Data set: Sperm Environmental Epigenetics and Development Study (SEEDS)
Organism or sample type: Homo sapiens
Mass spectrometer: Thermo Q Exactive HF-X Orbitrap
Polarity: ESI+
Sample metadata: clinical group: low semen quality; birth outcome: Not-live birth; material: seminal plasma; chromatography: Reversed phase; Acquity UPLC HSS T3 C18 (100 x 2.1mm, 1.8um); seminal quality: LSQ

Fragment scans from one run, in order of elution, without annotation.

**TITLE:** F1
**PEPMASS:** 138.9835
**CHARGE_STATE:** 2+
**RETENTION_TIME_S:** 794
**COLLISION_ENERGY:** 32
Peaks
mz:152.534 int:978
mz:149.781 int:999
mz:57.957 int:880
END

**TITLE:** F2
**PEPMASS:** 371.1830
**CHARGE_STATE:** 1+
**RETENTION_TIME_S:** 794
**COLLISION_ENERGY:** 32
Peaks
mz:371.181 int:999
mz:322.952 int:123
mz:310.930 int:59
mz:304.945 int:63
mz:273.110 int:70
mz:220.887 int:51
mz:218.868 int:75
mz:202.876 int:77
mz:89.059 int:48
mz:85.028 int:526
mz:80.948 int:83
mz:72.936 int:49
mz:60.081 int:57
END

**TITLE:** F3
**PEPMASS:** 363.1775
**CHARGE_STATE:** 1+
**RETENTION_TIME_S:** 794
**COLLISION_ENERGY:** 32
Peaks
mz:363.174 int:999
mz:334.936 int:55
mz:331.150 int:78
mz:80.948 int:42
END

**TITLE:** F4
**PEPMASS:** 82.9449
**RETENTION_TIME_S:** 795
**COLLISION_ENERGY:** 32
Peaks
mz:82.945 int:199
mz:56.050 int:655
mz:55.055 int:999
END

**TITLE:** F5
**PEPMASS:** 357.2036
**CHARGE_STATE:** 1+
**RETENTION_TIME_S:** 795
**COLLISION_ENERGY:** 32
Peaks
mz:357.204 int:999
mz:339.194 int:64
mz:337.261 int:14
mz:314.967 int:24
mz:314.102 int:15
mz:296.961 int:16
mz:254.854 int:15
mz:220.885 int:22
mz:218.870 int:20
mz:202.873 int:28
mz:183.889 int:16
mz:86.095 int:13
END

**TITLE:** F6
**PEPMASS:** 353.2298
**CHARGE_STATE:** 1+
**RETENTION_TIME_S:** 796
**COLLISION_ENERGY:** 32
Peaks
mz:353.433 int:8
mz:353.230 int:999
mz:353.016 int:8
mz:352.979 int:7
END

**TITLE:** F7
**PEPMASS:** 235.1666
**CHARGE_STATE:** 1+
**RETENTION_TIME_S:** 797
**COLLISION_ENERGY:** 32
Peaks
mz:224.938 int:245
mz:207.058 int:999
mz:206.926 int:742
mz:203.058 int:329
mz:189.043 int:570
mz:188.918 int:281
mz:179.106 int:361
mz:170.956 int:257
mz:145.019 int:416
mz:140.895 int:338
mz:106.964 int:374
mz:100.991 int:385
mz:84.960 int:696
mz:57.070 int:308
END

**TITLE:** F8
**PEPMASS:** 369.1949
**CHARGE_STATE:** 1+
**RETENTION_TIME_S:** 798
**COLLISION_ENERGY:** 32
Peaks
mz:369.195 int:999
mz:355.208 int:12
mz:351.183 int:32
mz:333.173 int:19
mz:259.086 int:21
mz:257.105 int:23
mz:255.091 int:14
mz:243.090 int:12
mz:241.071 int:32
mz:239.096 int:55
mz:229.075 int:23
mz:223.062 int:17
mz:221.085 int:18
mz:211.064 int:13
END

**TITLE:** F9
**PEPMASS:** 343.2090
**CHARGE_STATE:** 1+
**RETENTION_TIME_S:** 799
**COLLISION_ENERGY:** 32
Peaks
mz:343.211 int:999
mz:315.887 int:42
mz:297.872 int:20
mz:163.039 int:19
mz:80.947 int:24
END

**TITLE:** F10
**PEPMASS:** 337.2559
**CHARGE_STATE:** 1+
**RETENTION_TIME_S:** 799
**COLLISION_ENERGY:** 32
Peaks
mz:337.257 int:999
mz:322.923 int:35
mz:319.241 int:35
mz:308.973 int:52
mz:308.898 int:39
mz:290.962 int:50
mz:258.863 int:30
mz:220.883 int:82
mz:219.873 int:32
mz:218.869 int:158
mz:209.137 int:24
mz:208.886 int:40
mz:202.874 int:65
mz:190.874 int:23
END

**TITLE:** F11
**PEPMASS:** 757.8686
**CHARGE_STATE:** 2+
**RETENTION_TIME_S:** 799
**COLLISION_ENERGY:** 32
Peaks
mz:916.865 int:460
mz:757.860 int:702
mz:612.892 int:289
mz:598.880 int:999
mz:596.892 int:224
mz:594.896 int:344
mz:536.836 int:216
mz:439.920 int:582
mz:437.914 int:236
mz:377.895 int:185
mz:148.838 int:190
mz:127.582 int:190
END

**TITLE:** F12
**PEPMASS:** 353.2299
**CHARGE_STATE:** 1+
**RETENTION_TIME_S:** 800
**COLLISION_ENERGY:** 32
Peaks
mz:353.230 int:999
mz:353.022 int:6
END

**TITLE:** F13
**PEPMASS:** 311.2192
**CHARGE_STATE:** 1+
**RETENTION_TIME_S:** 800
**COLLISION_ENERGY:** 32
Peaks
mz:311.220 int:999
mz:279.213 int:24
END

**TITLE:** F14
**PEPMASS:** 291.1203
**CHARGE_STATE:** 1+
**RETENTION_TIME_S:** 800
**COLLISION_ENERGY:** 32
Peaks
mz:291.123 int:999
mz:276.945 int:113
mz:259.115 int:56
mz:220.882 int:154
mz:219.873 int:97
mz:218.868 int:375
mz:208.884 int:52
mz:203.883 int:54
mz:202.873 int:82
mz:176.081 int:88
mz:84.960 int:62
mz:84.938 int:50
mz:72.938 int:56
mz:51.940 int:50
END

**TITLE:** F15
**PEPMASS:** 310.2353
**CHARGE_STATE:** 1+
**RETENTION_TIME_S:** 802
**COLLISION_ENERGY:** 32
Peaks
mz:310.233 int:726
mz:296.912 int:39
mz:278.279 int:43
mz:278.209 int:999
mz:220.884 int:35
mz:218.866 int:41
mz:208.883 int:52
mz:206.870 int:49
mz:190.871 int:38
mz:96.937 int:33
mz:84.960 int:45
mz:82.944 int:33
mz:80.948 int:51
END

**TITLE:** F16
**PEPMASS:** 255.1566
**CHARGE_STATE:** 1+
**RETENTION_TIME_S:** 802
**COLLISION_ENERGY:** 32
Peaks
mz:241.007 int:421
mz:240.939 int:178
mz:231.021 int:113
mz:226.984 int:262
mz:222.994 int:536
mz:213.010 int:547
mz:208.978 int:376
mz:196.959 int:152
mz:196.920 int:176
mz:195.000 int:283
mz:190.970 int:145
mz:164.988 int:223
mz:139.074 int:135
mz:84.960 int:999
END

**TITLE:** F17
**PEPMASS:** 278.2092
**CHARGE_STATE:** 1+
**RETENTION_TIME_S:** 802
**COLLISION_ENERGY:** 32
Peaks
mz:278.212 int:999
mz:236.172 int:62
mz:235.010 int:52
mz:232.927 int:85
mz:226.891 int:54
mz:226.286 int:54
mz:208.882 int:66
mz:205.987 int:157
mz:165.992 int:54
mz:153.932 int:60
mz:129.971 int:55
mz:84.960 int:129
mz:80.947 int:51
mz:72.937 int:71
END

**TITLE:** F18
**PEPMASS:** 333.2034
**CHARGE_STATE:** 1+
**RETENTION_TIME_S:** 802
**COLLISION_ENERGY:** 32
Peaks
mz:315.197 int:657
mz:305.861 int:288
mz:301.136 int:328
mz:297.191 int:268
mz:220.887 int:329
mz:218.869 int:999
mz:119.087 int:393
mz:80.948 int:259
END

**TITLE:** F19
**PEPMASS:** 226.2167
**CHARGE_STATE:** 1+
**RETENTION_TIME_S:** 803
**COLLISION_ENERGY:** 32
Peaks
mz:226.217 int:999
mz:212.945 int:6
mz:84.960 int:7
mz:57.070 int:10
END

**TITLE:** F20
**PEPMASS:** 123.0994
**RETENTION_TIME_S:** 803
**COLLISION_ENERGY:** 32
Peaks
mz:113.018 int:87
mz:109.967 int:62
mz:108.959 int:633
mz:106.944 int:999
mz:95.049 int:110
mz:94.944 int:101
mz:93.936 int:183
mz:90.948 int:185
mz:90.903 int:276
mz:81.070 int:108
mz:77.941 int:74
mz:76.933 int:90
mz:60.938 int:203
mz:59.930 int:94
END

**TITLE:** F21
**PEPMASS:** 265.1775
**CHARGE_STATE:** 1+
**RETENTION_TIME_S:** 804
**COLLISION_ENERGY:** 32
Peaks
mz:251.006 int:501
mz:250.905 int:347
mz:237.908 int:384
mz:236.956 int:385
mz:232.994 int:441
mz:227.953 int:443
mz:220.995 int:999
mz:208.883 int:435
mz:206.872 int:341
mz:202.985 int:739
mz:190.985 int:318
mz:146.975 int:552
mz:84.960 int:596
mz:80.948 int:406
END

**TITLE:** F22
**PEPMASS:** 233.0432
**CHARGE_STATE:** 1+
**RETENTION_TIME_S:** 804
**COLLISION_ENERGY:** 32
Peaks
mz:219.063 int:63
mz:219.029 int:273
mz:205.011 int:143
mz:201.045 int:999
mz:191.059 int:155
mz:189.017 int:106
mz:187.001 int:69
mz:183.034 int:66
mz:173.049 int:815
mz:155.038 int:286
mz:100.991 int:81
mz:99.081 int:99
mz:84.960 int:188
mz:56.965 int:62
END

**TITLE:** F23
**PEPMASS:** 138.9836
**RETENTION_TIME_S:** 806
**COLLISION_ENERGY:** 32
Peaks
mz:123.177 int:884
mz:55.993 int:999
END

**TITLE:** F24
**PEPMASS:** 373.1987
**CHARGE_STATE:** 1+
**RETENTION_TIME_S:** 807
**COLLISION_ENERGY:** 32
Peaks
mz:373.194 int:999
mz:344.844 int:23
mz:314.889 int:37
mz:270.239 int:75
mz:66.968 int:20
END

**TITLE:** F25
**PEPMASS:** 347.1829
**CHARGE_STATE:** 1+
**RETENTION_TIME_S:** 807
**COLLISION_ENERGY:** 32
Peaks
mz:347.183 int:999
mz:329.245 int:56
mz:291.120 int:84
mz:273.111 int:26
mz:251.079 int:15
mz:233.070 int:42
mz:229.181 int:45
mz:192.981 int:38
mz:188.918 int:18
mz:164.984 int:15
mz:140.825 int:11
mz:94.967 int:12
mz:80.948 int:22
END

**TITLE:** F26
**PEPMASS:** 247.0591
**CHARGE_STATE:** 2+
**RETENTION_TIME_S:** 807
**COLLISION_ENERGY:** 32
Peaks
mz:233.043 int:982
mz:232.929 int:330
mz:229.179 int:205
mz:219.027 int:999
mz:215.030 int:321
mz:203.032 int:266
mz:201.015 int:424
mz:189.018 int:304
mz:184.913 int:171
mz:171.006 int:316
mz:155.144 int:311
mz:84.960 int:224
mz:71.086 int:158
mz:57.070 int:144
END

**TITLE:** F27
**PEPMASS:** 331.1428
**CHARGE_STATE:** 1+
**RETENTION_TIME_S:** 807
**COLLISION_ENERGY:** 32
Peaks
mz:331.139 int:234
mz:303.145 int:134
mz:285.139 int:396
mz:269.268 int:181
mz:261.141 int:87
mz:247.121 int:948
mz:229.112 int:999
mz:211.103 int:244
mz:176.989 int:100
mz:131.002 int:129
mz:112.991 int:146
mz:98.984 int:582
mz:84.960 int:96
mz:80.948 int:82
END

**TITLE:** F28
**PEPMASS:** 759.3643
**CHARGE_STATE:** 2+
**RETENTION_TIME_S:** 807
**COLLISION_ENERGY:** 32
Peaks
mz:920.843 int:100
mz:757.854 int:329
mz:612.891 int:103
mz:599.900 int:307
mz:598.893 int:999
mz:596.897 int:226
mz:584.898 int:129
mz:536.849 int:88
mz:453.936 int:125
mz:440.915 int:128
mz:439.915 int:491
mz:437.924 int:131
mz:435.923 int:108
mz:405.876 int:85
END

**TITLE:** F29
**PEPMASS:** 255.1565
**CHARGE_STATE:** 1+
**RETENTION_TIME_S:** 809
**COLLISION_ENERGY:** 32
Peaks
mz:241.005 int:481
mz:240.938 int:146
mz:231.021 int:115
mz:226.984 int:306
mz:222.995 int:592
mz:213.010 int:456
mz:208.979 int:414
mz:196.957 int:198
mz:196.920 int:127
mz:194.999 int:277
mz:190.969 int:179
mz:164.989 int:238
mz:139.073 int:143
mz:84.960 int:999
END

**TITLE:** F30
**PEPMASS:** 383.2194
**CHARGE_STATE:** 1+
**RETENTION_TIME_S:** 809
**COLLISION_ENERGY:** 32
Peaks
mz:383.215 int:999
mz:369.157 int:202
mz:351.150 int:130
mz:105.997 int:60
mz:80.949 int:82
END

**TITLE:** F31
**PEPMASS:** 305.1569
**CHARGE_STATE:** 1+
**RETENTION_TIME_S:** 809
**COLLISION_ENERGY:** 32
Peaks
mz:305.158 int:999
mz:290.961 int:141
mz:276.851 int:80
mz:242.905 int:53
mz:234.898 int:87
mz:221.883 int:46
mz:220.884 int:542
mz:219.874 int:145
mz:218.869 int:475
mz:203.878 int:84
mz:202.873 int:340
mz:201.867 int:150
mz:67.935 int:112
mz:51.940 int:67
END

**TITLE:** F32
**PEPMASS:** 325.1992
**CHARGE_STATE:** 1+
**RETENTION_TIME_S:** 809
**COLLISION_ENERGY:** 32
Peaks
mz:325.202 int:999
mz:314.965 int:434
mz:308.971 int:553
mz:296.952 int:793
mz:293.176 int:453
mz:290.963 int:379
mz:278.941 int:232
mz:265.184 int:253
mz:237.111 int:194
mz:220.883 int:780
mz:218.867 int:520
mz:202.874 int:979
mz:201.866 int:221
mz:80.948 int:195
END

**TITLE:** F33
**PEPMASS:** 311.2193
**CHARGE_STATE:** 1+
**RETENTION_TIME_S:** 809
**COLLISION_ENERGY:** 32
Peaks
mz:311.220 int:999
mz:296.916 int:9
mz:225.043 int:8
mz:218.866 int:7
mz:208.885 int:6
mz:96.938 int:6
mz:84.959 int:13
mz:80.948 int:9
END

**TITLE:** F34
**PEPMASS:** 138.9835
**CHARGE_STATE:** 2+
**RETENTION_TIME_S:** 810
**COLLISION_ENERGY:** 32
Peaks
mz:214.011 int:999
mz:207.747 int:753
mz:185.382 int:781
mz:142.107 int:761
mz:133.143 int:747
mz:131.512 int:803
mz:65.665 int:755
END

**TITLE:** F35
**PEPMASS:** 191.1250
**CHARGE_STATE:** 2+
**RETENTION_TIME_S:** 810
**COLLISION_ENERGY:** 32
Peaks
mz:200.131 int:97
mz:191.125 int:474
mz:177.961 int:81
mz:163.977 int:507
mz:163.028 int:96
mz:159.983 int:126
mz:159.048 int:81
mz:145.967 int:999
mz:144.959 int:98
mz:144.937 int:342
mz:127.956 int:468
mz:126.926 int:408
mz:115.967 int:116
mz:83.930 int:154
END

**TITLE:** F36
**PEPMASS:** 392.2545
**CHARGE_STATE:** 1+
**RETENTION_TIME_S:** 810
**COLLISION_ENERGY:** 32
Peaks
mz:374.244 int:713
mz:322.908 int:46
mz:308.197 int:999
mz:270.280 int:53
mz:224.141 int:155
mz:207.113 int:218
mz:150.028 int:71
mz:149.060 int:102
mz:149.023 int:132
mz:80.948 int:48
mz:57.070 int:491
END

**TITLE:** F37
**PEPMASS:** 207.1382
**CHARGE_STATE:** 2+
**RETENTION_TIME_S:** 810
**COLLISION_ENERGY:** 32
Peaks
mz:207.138 int:83
mz:200.632 int:37
mz:200.130 int:238
mz:192.971 int:71
mz:191.626 int:190
mz:191.125 int:999
mz:178.957 int:61
mz:146.995 int:34
mz:146.967 int:47
mz:99.080 int:36
mz:84.960 int:33
END

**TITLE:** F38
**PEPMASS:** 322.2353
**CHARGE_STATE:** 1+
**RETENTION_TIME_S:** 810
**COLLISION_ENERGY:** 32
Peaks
mz:322.236 int:959
mz:308.936 int:156
mz:290.209 int:999
mz:236.885 int:32
mz:220.885 int:59
mz:218.870 int:102
mz:208.884 int:155
mz:206.872 int:43
mz:190.874 int:61
mz:84.960 int:40
mz:72.937 int:64
END

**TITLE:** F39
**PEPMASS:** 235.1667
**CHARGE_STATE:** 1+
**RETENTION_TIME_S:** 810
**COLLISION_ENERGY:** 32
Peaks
mz:224.943 int:335
mz:207.057 int:999
mz:206.926 int:975
mz:203.058 int:378
mz:189.046 int:880
mz:188.916 int:321
mz:179.109 int:438
mz:176.917 int:450
mz:163.029 int:366
mz:158.906 int:369
mz:145.020 int:360
mz:140.897 int:631
mz:106.964 int:559
mz:84.960 int:770
END

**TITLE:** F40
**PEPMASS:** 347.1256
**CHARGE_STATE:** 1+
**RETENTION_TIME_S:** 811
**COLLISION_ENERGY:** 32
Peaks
mz:347.122 int:999
mz:319.091 int:10
mz:306.348 int:8
mz:291.975 int:8
mz:243.240 int:28
mz:242.237 int:15
mz:241.237 int:19
mz:233.066 int:11
mz:207.050 int:9
mz:188.919 int:14
mz:97.115 int:7
END

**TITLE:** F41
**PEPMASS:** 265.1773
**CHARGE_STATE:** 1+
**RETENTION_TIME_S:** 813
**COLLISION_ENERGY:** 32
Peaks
mz:265.180 int:999
mz:251.006 int:125
mz:237.911 int:95
mz:236.959 int:124
mz:234.964 int:79
mz:232.997 int:89
mz:227.954 int:199
mz:220.995 int:299
mz:208.883 int:94
mz:202.986 int:204
mz:190.984 int:107
mz:146.975 int:129
mz:84.960 int:148
mz:57.070 int:85
END

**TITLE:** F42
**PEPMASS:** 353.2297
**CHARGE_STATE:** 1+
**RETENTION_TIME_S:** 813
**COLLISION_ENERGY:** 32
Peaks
mz:353.233 int:999
mz:337.089 int:15
mz:335.199 int:22
mz:321.208 int:26
mz:80.948 int:23
mz:69.099 int:12
END

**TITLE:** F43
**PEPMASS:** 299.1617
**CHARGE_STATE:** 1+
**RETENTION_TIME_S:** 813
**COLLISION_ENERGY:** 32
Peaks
mz:299.320 int:8
mz:299.162 int:999
mz:299.039 int:8
END

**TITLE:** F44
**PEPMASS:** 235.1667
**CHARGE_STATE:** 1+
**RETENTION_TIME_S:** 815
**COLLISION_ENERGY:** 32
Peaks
mz:207.056 int:826
mz:206.927 int:999
mz:203.058 int:501
mz:189.044 int:694
mz:179.107 int:508
mz:176.917 int:363
mz:163.029 int:362
mz:158.907 int:653
mz:145.018 int:445
mz:140.896 int:735
mz:106.965 int:581
mz:84.960 int:788
mz:80.949 int:415
mz:57.070 int:471
END

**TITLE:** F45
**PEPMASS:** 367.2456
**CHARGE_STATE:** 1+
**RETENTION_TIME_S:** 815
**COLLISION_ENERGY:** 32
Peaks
mz:367.246 int:999
mz:335.222 int:20
mz:80.948 int:23
mz:78.903 int:11
END

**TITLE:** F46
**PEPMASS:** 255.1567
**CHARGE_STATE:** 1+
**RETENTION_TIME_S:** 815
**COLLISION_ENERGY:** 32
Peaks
mz:255.156 int:293
mz:241.004 int:332
mz:240.938 int:145
mz:226.984 int:293
mz:222.994 int:556
mz:213.010 int:470
mz:208.979 int:405
mz:196.956 int:178
mz:196.919 int:138
mz:194.999 int:263
mz:190.969 int:120
mz:164.989 int:201
mz:139.073 int:133
mz:84.960 int:999
END

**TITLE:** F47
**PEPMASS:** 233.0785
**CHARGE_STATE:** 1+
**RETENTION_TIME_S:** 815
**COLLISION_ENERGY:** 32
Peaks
mz:233.076 int:100
mz:219.062 int:77
mz:219.029 int:196
mz:205.067 int:111
mz:205.013 int:124
mz:201.045 int:999
mz:191.059 int:154
mz:189.017 int:90
mz:183.033 int:67
mz:173.049 int:779
mz:155.038 int:264
mz:100.991 int:95
mz:99.080 int:101
mz:84.960 int:205
END

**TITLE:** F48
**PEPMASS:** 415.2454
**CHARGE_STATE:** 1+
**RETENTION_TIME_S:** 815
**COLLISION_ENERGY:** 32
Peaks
mz:401.222 int:706
mz:397.146 int:999
mz:383.205 int:408
mz:299.163 int:985
mz:249.112 int:347
mz:219.023 int:341
mz:80.948 int:652
END

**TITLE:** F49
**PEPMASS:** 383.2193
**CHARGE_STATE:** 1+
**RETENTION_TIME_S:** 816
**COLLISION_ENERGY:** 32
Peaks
mz:383.219 int:999
mz:365.209 int:10
END

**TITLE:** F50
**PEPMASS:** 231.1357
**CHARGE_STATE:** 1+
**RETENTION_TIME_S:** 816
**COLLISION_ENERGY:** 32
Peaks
mz:231.134 int:999
mz:217.035 int:245
mz:216.923 int:87
mz:203.018 int:75
mz:201.022 int:69
mz:199.025 int:108
mz:192.911 int:72
mz:187.011 int:149
mz:184.951 int:178
mz:174.899 int:80
mz:171.010 int:65
mz:166.942 int:55
mz:146.923 int:53
mz:84.959 int:226
END

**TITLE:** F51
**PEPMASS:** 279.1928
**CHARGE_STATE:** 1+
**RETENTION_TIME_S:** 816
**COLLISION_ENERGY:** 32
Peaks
mz:279.195 int:999
mz:265.023 int:144
mz:251.073 int:141
mz:247.012 int:155
mz:235.012 int:283
mz:233.066 int:233
mz:232.926 int:283
mz:223.076 int:194
mz:217.000 int:256
mz:208.883 int:176
mz:205.000 int:156
mz:186.991 int:135
mz:149.023 int:855
mz:84.960 int:322
END

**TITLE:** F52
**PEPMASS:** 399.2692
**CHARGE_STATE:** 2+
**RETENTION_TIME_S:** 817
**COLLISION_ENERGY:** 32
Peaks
mz:381.293 int:999
mz:351.616 int:525
mz:271.217 int:567
mz:82.411 int:445
mz:80.948 int:857
END

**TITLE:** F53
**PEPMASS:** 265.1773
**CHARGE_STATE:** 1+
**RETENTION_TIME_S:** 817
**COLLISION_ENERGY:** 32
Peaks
mz:251.008 int:538
mz:237.909 int:490
mz:236.957 int:375
mz:232.996 int:606
mz:227.954 int:868
mz:220.995 int:999
mz:202.986 int:761
mz:190.986 int:430
mz:190.872 int:233
mz:176.902 int:230
mz:146.975 int:368
mz:96.938 int:253
mz:84.960 int:459
mz:72.938 int:243
END

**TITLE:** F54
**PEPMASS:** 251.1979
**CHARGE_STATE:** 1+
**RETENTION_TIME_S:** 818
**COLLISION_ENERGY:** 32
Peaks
mz:251.200 int:999
mz:236.990 int:167
mz:219.018 int:229
mz:206.982 int:317
mz:191.022 int:205
mz:188.971 int:206
mz:173.011 int:646
mz:161.011 int:514
mz:149.024 int:202
mz:143.001 int:194
mz:116.985 int:171
mz:99.080 int:223
mz:98.984 int:891
mz:80.948 int:215
END

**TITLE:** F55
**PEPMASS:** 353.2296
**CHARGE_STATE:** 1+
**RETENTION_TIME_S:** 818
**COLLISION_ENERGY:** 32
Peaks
mz:353.231 int:999
mz:341.885 int:22
mz:324.954 int:26
mz:94.989 int:21
END

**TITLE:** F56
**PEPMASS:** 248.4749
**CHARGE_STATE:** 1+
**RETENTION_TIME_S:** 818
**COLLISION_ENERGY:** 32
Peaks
mz:220.994 int:213
mz:220.907 int:999
mz:216.015 int:245
mz:202.984 int:371
mz:202.896 int:853
mz:188.968 int:556
mz:185.998 int:215
mz:174.902 int:317
mz:170.958 int:378
mz:156.891 int:329
mz:99.080 int:372
mz:90.987 int:207
mz:80.948 int:243
mz:58.961 int:247
END

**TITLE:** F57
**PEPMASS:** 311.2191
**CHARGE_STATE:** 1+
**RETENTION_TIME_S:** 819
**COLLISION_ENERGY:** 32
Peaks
mz:311.219 int:999
mz:296.911 int:10
mz:283.907 int:7
mz:282.844 int:7
mz:225.041 int:7
mz:220.885 int:7
mz:218.869 int:12
mz:208.882 int:9
mz:206.866 int:8
mz:146.975 int:8
mz:101.122 int:6
mz:91.055 int:7
mz:84.960 int:22
mz:80.948 int:19
END

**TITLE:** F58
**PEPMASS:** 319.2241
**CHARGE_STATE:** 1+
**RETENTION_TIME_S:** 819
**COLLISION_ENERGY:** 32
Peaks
mz:319.225 int:999
mz:304.940 int:87
mz:234.901 int:46
mz:221.883 int:46
mz:220.884 int:351
mz:219.875 int:59
mz:218.869 int:239
mz:203.880 int:58
mz:202.874 int:223
mz:201.865 int:73
mz:98.984 int:51
mz:84.960 int:51
mz:84.938 int:57
mz:67.935 int:43
END

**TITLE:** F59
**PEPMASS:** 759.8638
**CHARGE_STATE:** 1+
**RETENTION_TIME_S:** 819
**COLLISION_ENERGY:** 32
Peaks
mz:598.891 int:771
mz:439.913 int:999
mz:405.883 int:355
mz:302.798 int:279
mz:80.948 int:297
mz:72.937 int:292
END

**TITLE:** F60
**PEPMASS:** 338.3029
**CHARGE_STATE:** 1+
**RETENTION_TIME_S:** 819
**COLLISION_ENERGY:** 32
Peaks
mz:322.951 int:668
mz:310.929 int:466
mz:309.900 int:310
mz:304.943 int:411
mz:220.882 int:719
mz:219.871 int:812
mz:218.868 int:749
mz:203.872 int:361
mz:202.872 int:999
END
